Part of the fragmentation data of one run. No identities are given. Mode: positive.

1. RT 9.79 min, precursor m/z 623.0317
"540.004","1000"
"623.031","942"
"477.986","382"
"558.015","321"
"393.964","259"
"475.990","235"
"455.983","206"
"413.971","167"
"415.967","140"
"331.944","129"
"541.007","107"
"351.952","99"
"289.931","85"
"457.980","63"
"269.924","57"
"353.946","52"
"373.957","50"
"290.917","49"
"125.966","48"
"329.948","44"
"287.935","44"
"291.928","43"
"333.941","43"
"478.984","40"
"352.937","38"
"311.936","37"
"395.960","36"
"309.940","36"

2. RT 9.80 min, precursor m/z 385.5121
"319.040","1000"
"164.963","961"
"130.977","594"
"301.028","524"
"191.003","401"
"321.038","385"
"116.939","323"
"146.949","317"
"343.086","280"
"320.045","248"
"162.949","210"
"337.051","200"
"305.026","188"
"331.947","148"
"148.989","146"
"269.925","136"
"186.928","132"
"209.015","130"
"150.984","126"
"322.036","116"
"290.919","115"
"274.922","112"
"322.975","112"
"175.025","105"
"273.035","105"
"300.090","105"
"306.962","104"
"282.997","100"

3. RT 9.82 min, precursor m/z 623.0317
"540.004","1000"
"623.032","959"
"477.985","369"
"558.015","312"
"393.964","248"
"475.990","231"
"455.983","229"
"415.967","155"
"413.971","149"
"331.944","143"
"541.007","96"
"351.952","93"
"289.933","78"
"457.978","69"
"290.917","57"
"269.924","55"
"353.946","51"
"373.957","47"
"287.936","46"
"329.949","44"
"395.960","43"
"291.926","41"
"125.966","38"
"478.983","38"
"311.937","38"
"333.940","38"
"352.938","36"
"274.918","34"

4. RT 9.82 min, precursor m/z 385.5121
"319.041","1000"
"164.964","441"
"321.037","397"
"301.027","344"
"343.088","308"
"337.051","290"
"320.047","288"
"130.977","277"
"148.991","169"
"303.026","150"
"167.000","140"
"191.002","128"
"325.077","126"
"168.959","122"
"174.958","119"
"211.126","108"
"102.919","107"
"187.934","107"
"339.057","100"
"267.922","94"
"311.935","93"
"319.085","91"
"211.983","90"
"169.075","89"
"149.919","86"
"181.118","84"
"115.936","83"
"274.918","82"

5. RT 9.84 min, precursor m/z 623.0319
"540.004","1000"
"623.031","957"
"477.985","400"
"558.015","328"
"393.964","266"
"475.990","256"
"455.983","219"
"413.971","156"
"415.967","148"
"331.944","135"
"541.007","109"
"351.951","96"
"289.932","95"
"457.980","77"
"290.916","59"
"353.947","51"
"329.948","50"
"373.956","49"
"287.935","49"
"395.961","47"
"269.923","47"
"333.940","47"
"291.927","44"
"478.983","44"
"125.966","38"
"559.018","37"
"349.956","37"
"309.941","37"

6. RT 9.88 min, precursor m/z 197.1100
"132.934","1000"
"150.946","621"
"72.905","300"
"154.052","292"
"142.931","283"
"70.925","191"
"98.947","175"
"155.952","132"
"70.032","129"
"90.919","123"
"124.087","117"
"98.031","109"
"114.922","102"
"116.958","97"
"173.964","92"
"124.992","89"
"111.956","88"
"168.958","73"
"197.111","60"
"106.982","59"
"147.000","59"
"100.048","48"
"130.939","45"
"92.991","43"
"136.997","42"
"153.042","41"
"88.937","36"
"152.948","36"

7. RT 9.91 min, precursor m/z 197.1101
"132.934","1000"
"150.946","683"
"154.051","273"
"142.930","258"
"72.905","245"
"70.925","188"
"98.947","179"
"155.952","170"
"98.031","138"
"114.921","120"
"124.086","111"
"70.033","99"
"124.993","98"
"116.959","89"
"90.918","77"
"106.981","76"
"169.112","74"
"197.112","68"
"173.965","67"
"129.970","63"
"153.045","60"
"100.915","52"
"168.958","52"
"111.957","44"
"141.114","42"
"134.933","41"
"155.055","38"
"136.994","35"

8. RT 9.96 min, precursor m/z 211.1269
"154.052","1000"
"138.104","826"
"70.032","696"
"211.127","623"
"98.033","616"
"114.064","439"
"183.131","304"
"86.066","263"
"153.044","156"
"112.000","144"
"122.997","138"
"132.933","126"
"151.918","123"
"155.132","105"
"72.013","94"
"137.047","87"
"148.950","86"
"125.046","79"
"150.946","78"
"164.963","77"
"134.999","73"
"148.995","72"
"130.978","71"
"155.056","71"
"127.060","70"
"98.972","69"
"112.964","67"
"197.111","66"

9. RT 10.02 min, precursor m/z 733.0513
"622.029","1000"
"644.010","650"
"377.009","582"
"130.977","464"
"148.990","233"
"623.030","154"
"167.001","91"
"602.025","89"
"386.015","87"
"645.016","78"
"115.012","39"
"640.999","39"
"397.022","33"
"223.032","28"
"697.993","28"
"112.964","24"
"677.988","22"

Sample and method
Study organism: Skin microbe isolates
Instrument: impact HD
Setting: human skin isolate
Medium: TSB
Extract: SPE HLB, 100% MeOH elution
Material: culture extract of skin isolate
Dataset: Human Skin Microbiome Isolates
Repository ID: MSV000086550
